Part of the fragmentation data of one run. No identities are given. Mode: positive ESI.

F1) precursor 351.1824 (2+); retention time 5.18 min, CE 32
- 50.385   2%
- 70.065   5%
- 72.081   9%
- 84.045   8%
- 84.081   7%
- 86.097   7%
- 102.056   3%
- 110.072   6%
- 112.087   3%
- 120.081   100%
- 129.103   8%
- 193.447   2%
- 218.871   4%
- 222.657   3%
- 222.745   2%
- 223.108   35%
- 261.157   4%
- 277.118   9%
- 294.641   12%
- 295.155   6%
- 336.932   4%
- 343.192   3%
- 351.180   25%
- 425.353   2%

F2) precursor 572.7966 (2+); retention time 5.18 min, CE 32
- 84.045   23%
- 84.081   44%
- 86.096   37%
- 101.071   15%
- 110.072   54%
- 116.071   100%
- 129.102   49%
- 186.088   10%
- 187.145   16%
- 195.115   12%
- 210.112   10%
- 229.155   14%
- 240.137   10%
- 467.245   10%
- 488.251   11%
- 498.283   13%
- 506.262   21%
- 524.776   37%
- 525.272   18%
- 530.775   21%
- 531.273   13%
- 545.781   40%
- 546.286   18%
- 554.792   18%
- 555.296   15%
- 563.791   94%
- 564.292   46%
- 572.795   15%

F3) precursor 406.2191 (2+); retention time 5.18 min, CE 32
- 84.081   4%
- 86.096   34%
- 88.039   6%
- 110.072   45%
- 129.103   6%
- 130.085   3%
- 138.091   3%
- 141.102   8%
- 147.113   5%
- 156.077   8%
- 156.103   6%
- 183.113   8%
- 184.096   4%
- 201.124   100%
- 202.127   7%
- 229.118   14%
- 251.149   4%
- 266.162   8%
- 284.171   12%
- 348.707   7%
- 397.222   3%
- 406.219   16%
- 409.219   3%
- 437.212   6%
- 468.297   6%
- 565.314   3%
- 583.320   32%
- 584.322   7%

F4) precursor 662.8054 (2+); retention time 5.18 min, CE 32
- 101.071   12%
- 102.055   13%
- 110.072   9%
- 119.049   8%
- 129.102   21%
- 130.050   34%
- 136.076   100%
- 147.077   50%
- 148.077   9%
- 187.072   7%
- 193.097   11%
- 217.082   13%
- 221.093   27%
- 226.120   7%
- 234.109   50%
- 239.150   9%
- 240.136   11%
- 350.134   11%
- 355.161   11%
- 465.162   7%
- 576.299   11%
- 662.805   45%
- 704.357   9%
- 860.445   7%
- 975.473   12%
- 1091.504   17%
- 1092.499   8%
- 1178.543   9%

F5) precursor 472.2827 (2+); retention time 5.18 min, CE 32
- 69.070   4%
- 70.065   20%
- 72.081   27%
- 84.044   16%
- 84.081   30%
- 86.096   100%
- 87.100   5%
- 101.071   7%
- 102.055   3%
- 105.066   5%
- 110.072   21%
- 129.102   38%
- 130.050   10%
- 130.085   4%
- 143.118   4%
- 147.077   19%
- 185.165   73%
- 186.125   7%
- 186.169   5%
- 197.130   4%
- 213.160   26%
- 216.098   11%
- 239.153   5%
- 260.159   4%
- 585.338   7%
- 660.365   4%
- 731.407   28%
- 732.406   8%

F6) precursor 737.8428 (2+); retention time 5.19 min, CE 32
- 102.055   2%
- 110.072   5%
- 128.070   3%
- 129.102   7%
- 185.092   19%
- 213.087   7%
- 216.098   2%
- 226.118   2%
- 239.150   2%
- 240.135   2%
- 328.113   3%
- 355.167   3%
- 385.134   6%
- 477.242   4%
- 552.296   7%
- 565.301   2%
- 576.310   7%
- 609.814   5%
- 610.301   2%
- 691.335   7%
- 694.356   2%
- 706.851   3%
- 707.342   2%
- 715.850   100%
- 716.336   43%
- 737.838   3%
- 819.431   4%
- 947.493   4%

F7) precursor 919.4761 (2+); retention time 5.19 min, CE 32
- 129.102   13%
- 142.123   4%
- 147.113   3%
- 157.097   3%
- 187.144   10%
- 197.129   12%
- 215.139   10%
- 216.099   5%
- 225.097   3%
- 226.121   3%
- 258.108   3%
- 261.156   7%
- 295.140   4%
- 310.213   5%
- 313.150   4%
- 332.194   6%
- 442.184   3%
- 675.380   3%
- 747.357   4%
- 755.870   23%
- 756.360   14%
- 756.849   4%
- 812.425   7%
- 910.475   4%
- 910.972   5%
- 919.481   100%
- 1510.722   5%
- 1511.722   3%

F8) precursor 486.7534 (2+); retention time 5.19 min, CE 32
- 70.065   20%
- 72.081   17%
- 84.044   21%
- 84.081   27%
- 86.096   71%
- 87.055   13%
- 88.039   13%
- 110.072   87%
- 129.102   23%
- 130.086   9%
- 141.102   9%
- 156.077   11%
- 158.093   8%
- 201.123   100%
- 210.113   8%
- 229.118   17%
- 343.164   11%
- 410.202   8%
- 414.201   8%
- 442.271   13%
- 444.734   15%
- 459.738   11%
- 460.233   11%
- 468.743   33%
- 469.244   18%
- 477.747   52%
- 478.253   21%
- 486.747   16%

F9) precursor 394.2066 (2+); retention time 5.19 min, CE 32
- 70.065   6%
- 72.081   5%
- 84.045   10%
- 84.081   14%
- 86.096   30%
- 88.039   10%
- 110.072   18%
- 120.081   7%
- 129.102   8%
- 141.102   8%
- 156.103   9%
- 172.076   3%
- 183.115   7%
- 201.081   3%
- 201.124   100%
- 202.126   6%
- 229.120   13%
- 269.097   3%
- 372.189   3%
- 383.183   3%
- 385.204   4%
- 388.225   3%
- 425.184   3%
- 442.223   3%
- 460.230   12%
- 502.272   6%
- 559.296   43%
- 560.297   8%

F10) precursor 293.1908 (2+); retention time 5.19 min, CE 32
- 62.060   5%
- 81.069   6%
- 84.081   12%
- 86.096   12%
- 93.319   4%
- 102.092   57%
- 123.117   33%
- 129.103   6%
- 136.076   10%
- 145.050   12%
- 162.078   6%
- 193.139   42%
- 202.107   55%
- 203.111   5%
- 220.879   5%
- 248.900   7%
- 262.992   5%
- 279.918   6%
- 293.192   100%
- 302.199   22%
- 330.065   5%
- 402.212   11%
- 530.528   4%

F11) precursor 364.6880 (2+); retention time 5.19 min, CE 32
- 70.029   15%
- 70.065   100%
- 84.044   8%
- 84.081   13%
- 86.096   12%
- 87.056   47%
- 88.040   23%
- 110.071   13%
- 112.087   7%
- 129.139   7%
- 136.076   8%
- 167.044   8%
- 185.056   32%
- 226.130   9%
- 229.156   29%
- 302.794   8%
- 312.677   16%
- 313.180   6%
- 333.169   11%
- 335.680   9%
- 341.687   13%
- 364.691   24%
- 386.177   7%
- 466.167   9%
- 483.205   12%
- 499.297   24%
- 500.223   14%
- 614.325   11%

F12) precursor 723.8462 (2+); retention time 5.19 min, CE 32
- 100.039   4%
- 101.071   4%
- 102.055   8%
- 110.071   5%
- 129.102   11%
- 130.050   3%
- 145.061   3%
- 229.081   4%
- 239.153   3%
- 240.134   3%
- 284.086   3%
- 337.152   3%
- 355.162   5%
- 390.215   3%
- 401.127   5%
- 477.242   6%
- 552.292   12%
- 552.799   4%
- 576.312   8%
- 577.315   2%
- 609.811   4%
- 610.315   3%
- 691.339   9%
- 714.840   5%
- 715.333   3%
- 723.851   100%
- 819.441   6%
- 947.493   6%

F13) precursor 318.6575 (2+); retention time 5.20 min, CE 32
- 84.045   16%
- 84.081   19%
- 85.029   8%
- 86.096   41%
- 87.056   8%
- 88.038   19%
- 95.061   8%
- 108.085   6%
- 110.071   100%
- 130.050   31%
- 130.086   10%
- 156.077   41%
- 183.113   11%
- 201.124   49%
- 202.873   8%
- 211.087   8%
- 218.870   10%
- 220.883   14%
- 234.121   7%
- 295.177   9%
- 295.682   25%
- 296.180   10%
- 301.124   20%
- 304.945   12%
- 492.765   8%

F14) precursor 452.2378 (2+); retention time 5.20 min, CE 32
- 70.065   100%
- 84.044   26%
- 84.081   76%
- 86.097   95%
- 88.040   6%
- 101.070   13%
- 110.071   97%
- 111.076   6%
- 120.081   22%
- 129.067   6%
- 129.102   65%
- 130.050   6%
- 145.061   6%
- 147.074   6%
- 156.077   47%
- 157.099   8%
- 166.059   6%
- 186.087   11%
- 187.144   21%
- 197.129   11%
- 201.122   16%
- 221.103   7%
- 249.099   9%
- 267.110   9%
- 443.710   6%
- 452.234   67%
- 492.898   8%
- 526.258   8%

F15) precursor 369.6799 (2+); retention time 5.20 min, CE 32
- 52.062   6%
- 70.065   13%
- 84.045   20%
- 84.081   14%
- 86.097   8%
- 95.060   25%
- 95.085   7%
- 101.071   11%
- 102.056   5%
- 110.072   39%
- 134.096   7%
- 135.117   7%
- 136.087   53%
- 147.117   14%
- 161.134   8%
- 164.083   20%
- 175.119   9%
- 268.792   6%
- 273.629   5%
- 288.200   9%
- 291.145   55%
- 291.644   12%
- 339.163   8%
- 347.686   100%
- 348.182   26%
- 418.209   10%
- 420.799   5%
- 531.289   11%

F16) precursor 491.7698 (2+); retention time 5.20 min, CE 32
- 70.065   19%
- 84.044   5%
- 84.081   22%
- 86.096   18%
- 116.071   100%
- 117.074   3%
- 129.102   47%
- 152.143   4%
- 186.088   4%
- 195.113   5%
- 222.123   6%
- 229.154   6%
- 240.134   12%
- 369.186   4%
- 411.729   5%
- 420.240   19%
- 420.742   3%
- 423.201   3%
- 425.228   3%
- 425.725   6%
- 434.239   11%
- 434.741   5%
- 491.769   49%
- 569.307   3%
- 628.337   4%
- 754.378   7%
- 867.468   16%
- 868.464   5%

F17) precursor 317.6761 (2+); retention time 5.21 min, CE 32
- 52.612   18%
- 60.081   24%
- 84.081   41%
- 85.029   100%
- 86.032   35%
- 86.096   37%
- 107.784   17%
- 109.064   19%
- 110.070   57%
- 130.049   27%
- 137.060   57%
- 138.063   70%
- 156.077   42%
- 190.099   21%
- 212.100   25%
- 214.142   39%
- 258.104   47%
- 266.162   23%
- 299.104   35%
- 299.202   27%
- 300.115   34%
- 302.788   20%
- 317.680   69%
- 486.295   19%

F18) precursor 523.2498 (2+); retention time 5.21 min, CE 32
- 74.060   8%
- 86.096   10%
- 87.055   18%
- 88.039   11%
- 102.055   18%
- 120.066   44%
- 171.077   16%
- 183.149   19%
- 189.087   46%
- 207.097   56%
- 216.098   16%
- 244.092   15%
- 315.135   15%
- 355.149   18%
- 363.661   29%
- 397.694   15%
- 406.206   82%
- 406.707   26%
- 463.722   15%
- 505.237   9%
- 515.219   20%
- 601.273   13%
- 612.236   16%
- 629.264   100%
- 630.267   20%
- 811.408   16%
- 839.402   35%
- 840.401   12%

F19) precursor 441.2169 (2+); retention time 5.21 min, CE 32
- 70.065   40%
- 84.045   7%
- 84.081   28%
- 86.096   5%
- 110.071   26%
- 120.081   28%
- 129.102   40%
- 166.061   6%
- 186.090   9%
- 195.085   6%
- 204.135   12%
- 207.124   14%
- 231.113   26%
- 235.119   18%
- 240.135   5%
- 263.641   6%
- 266.136   7%
- 303.161   5%
- 303.653   4%
- 312.167   23%
- 312.669   5%
- 389.214   11%
- 432.703   11%
- 441.217   100%
- 465.223   8%
- 493.221   8%
- 526.273   7%
- 678.290   5%

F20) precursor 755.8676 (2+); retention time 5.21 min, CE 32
- 105.066   3%
- 110.071   11%
- 129.102   16%
- 130.086   2%
- 147.113   3%
- 157.097   5%
- 185.092   3%
- 209.092   2%
- 216.098   5%
- 225.097   2%
- 226.120   3%
- 240.090   2%
- 241.082   3%
- 258.108   3%
- 261.156   6%
- 295.141   4%
- 313.150   3%
- 332.195   5%
- 442.185   3%
- 675.383   2%
- 682.820   2%
- 683.308   2%
- 691.818   2%
- 746.870   6%
- 747.356   8%
- 747.846   4%
- 755.871   100%
- 812.439   2%

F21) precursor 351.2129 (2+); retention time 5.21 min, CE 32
- 72.081   100%
- 84.044   28%
- 84.081   27%
- 86.096   36%
- 102.056   9%
- 110.071   15%
- 120.081   9%
- 129.067   9%
- 129.102   47%
- 130.088   10%
- 147.114   18%
- 171.149   8%
- 197.129   47%
- 198.129   6%
- 209.093   13%
- 215.139   27%
- 225.123   7%
- 226.120   17%
- 230.151   18%
- 244.131   12%
- 261.156   51%
- 273.667   13%
- 295.158   8%
- 296.197   6%
- 324.192   10%
- 336.934   6%
- 360.224   40%
- 459.298   24%

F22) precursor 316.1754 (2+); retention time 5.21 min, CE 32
- 60.081   8%
- 79.038   2%
- 81.070   3%
- 84.081   2%
- 85.029   37%
- 109.065   8%
- 127.075   3%
- 137.060   31%
- 144.103   5%
- 153.040   8%
- 155.071   3%
- 156.077   1%
- 169.037   1%
- 173.081   2%
- 196.097   1%
- 199.145   2%
- 211.097   18%
- 211.139   2%
- 221.080   3%
- 239.094   1%
- 257.102   13%
- 298.170   2%
- 302.062   1%
- 307.172   3%
- 308.225   1%
- 316.176   100%
- 461.299   2%
- 578.016   1%

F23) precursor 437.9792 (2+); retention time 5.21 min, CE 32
- 70.029   7%
- 84.044   14%
- 84.081   30%
- 86.097   50%
- 87.055   9%
- 88.039   27%
- 110.072   100%
- 110.098   7%
- 129.102   30%
- 141.103   9%
- 156.077   35%
- 156.103   7%
- 158.093   13%
- 183.113   12%
- 186.089   7%
- 201.123   100%
- 202.127   9%
- 229.118   8%
- 416.904   6%
- 432.547   6%
- 449.258   10%
- 454.927   26%
- 455.256   16%
- 455.589   6%
- 457.921   8%
- 463.597   33%
- 463.928   21%
- 464.268   10%

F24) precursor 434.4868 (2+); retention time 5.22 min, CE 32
- 69.070   5%
- 70.065   5%
- 84.044   9%
- 84.081   17%
- 86.097   48%
- 87.055   5%
- 88.039   22%
- 110.071   60%
- 129.102   19%
- 130.047   7%
- 141.102   13%
- 147.076   9%
- 156.077   5%
- 156.102   16%
- 175.120   5%
- 183.113   7%
- 201.124   100%
- 202.126   12%
- 229.117   6%
- 253.093   10%
- 421.717   12%
- 422.218   7%
- 462.242   5%
- 527.742   9%
- 536.253   34%
- 536.754   20%
- 537.253   8%
- 590.342   5%

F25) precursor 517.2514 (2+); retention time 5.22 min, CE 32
- 72.081   43%
- 84.045   23%
- 84.081   37%
- 86.096   100%
- 88.039   14%
- 101.071   18%
- 104.053   9%
- 105.066   9%
- 110.071   94%
- 128.107   10%
- 129.102   41%
- 141.102   15%
- 156.102   11%
- 157.099   10%
- 173.128   14%
- 183.113   18%
- 187.144   23%
- 201.123   92%
- 504.894   11%
- 505.230   16%
- 510.897   34%
- 511.232   32%
- 511.564   14%
- 517.258   29%
- 584.598   41%
- 584.931   28%
- 585.261   15%
- 876.388   9%

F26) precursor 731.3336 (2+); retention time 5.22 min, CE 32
- 110.072   100%
- 110.097   12%
- 129.102   77%
- 131.082   35%
- 156.077   27%
- 201.123   52%
- 214.121   15%
- 216.098   13%
- 240.137   16%
- 242.113   45%
- 253.095   13%
- 260.199   16%
- 325.153   12%
- 343.163   22%
- 472.208   15%
- 650.308   18%
- 671.314   37%
- 683.324   19%
- 689.325   22%
- 689.821   16%
- 695.337   13%
- 701.384   13%
- 704.321   61%
- 704.827   23%
- 713.331   46%
- 713.834   15%
- 722.332   70%
- 722.828   34%

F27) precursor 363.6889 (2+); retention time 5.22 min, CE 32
- 70.065   9%
- 84.081   8%
- 107.049   12%
- 110.072   24%
- 119.049   17%
- 123.044   31%
- 147.044   21%
- 165.055   28%
- 280.168   15%
- 289.172   14%
- 303.170   17%
- 303.668   9%
- 312.175   78%
- 312.676   30%
- 318.179   9%
- 326.174   12%
- 332.227   11%
- 335.178   100%
- 335.680   30%
- 340.685   22%
- 341.187   7%
- 345.677   7%
- 346.173   12%
- 350.232   21%
- 354.683   21%
- 355.188   8%
- 363.689   89%
- 514.281   7%

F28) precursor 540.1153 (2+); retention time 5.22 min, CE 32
- 84.045   52%
- 84.081   35%
- 86.096   87%
- 101.071   19%
- 102.055   25%
- 110.071   100%
- 129.102   42%
- 130.050   19%
- 136.076   20%
- 140.070   14%
- 147.076   19%
- 156.077   25%
- 167.086   9%
- 185.091   9%
- 185.165   39%
- 195.081   12%
- 201.124   17%
- 203.100   8%
- 212.102   9%
- 213.160   12%
- 227.139   19%
- 231.096   9%
- 310.142   9%
- 582.046   8%
- 602.106   10%
- 602.310   12%
- 606.564   8%
- 606.816   10%

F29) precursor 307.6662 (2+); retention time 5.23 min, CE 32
- 59.098   10%
- 70.065   100%
- 84.081   40%
- 86.097   25%
- 110.071   29%
- 137.046   34%
- 141.544   11%
- 153.040   15%
- 164.108   39%
- 169.036   16%
- 176.364   12%
- 244.160   15%
- 245.165   15%
- 245.671   13%
- 250.651   16%
- 267.161   18%
- 272.138   15%
- 275.673   22%
- 276.167   29%
- 284.677   52%
- 285.175   44%
- 298.680   22%
- 386.180   48%

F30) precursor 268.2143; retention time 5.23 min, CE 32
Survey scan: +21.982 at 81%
- 84.081   84%
- 85.029   93%
- 110.071   65%
- 112.111   100%
- 120.081   80%
- 121.084   87%
- 136.062   70%
- 222.113   73%
- 252.291   53%
- 268.218   63%

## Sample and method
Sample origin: Homo sapiens
Acquired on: Thermo Q Exactive HF-X Orbitrap
This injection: clinical group: low semen quality; birth outcome: Not-live birth; material: seminal plasma; seminal quality: LSQ
Data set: Sperm Environmental Epigenetics and Development Study (SEEDS)
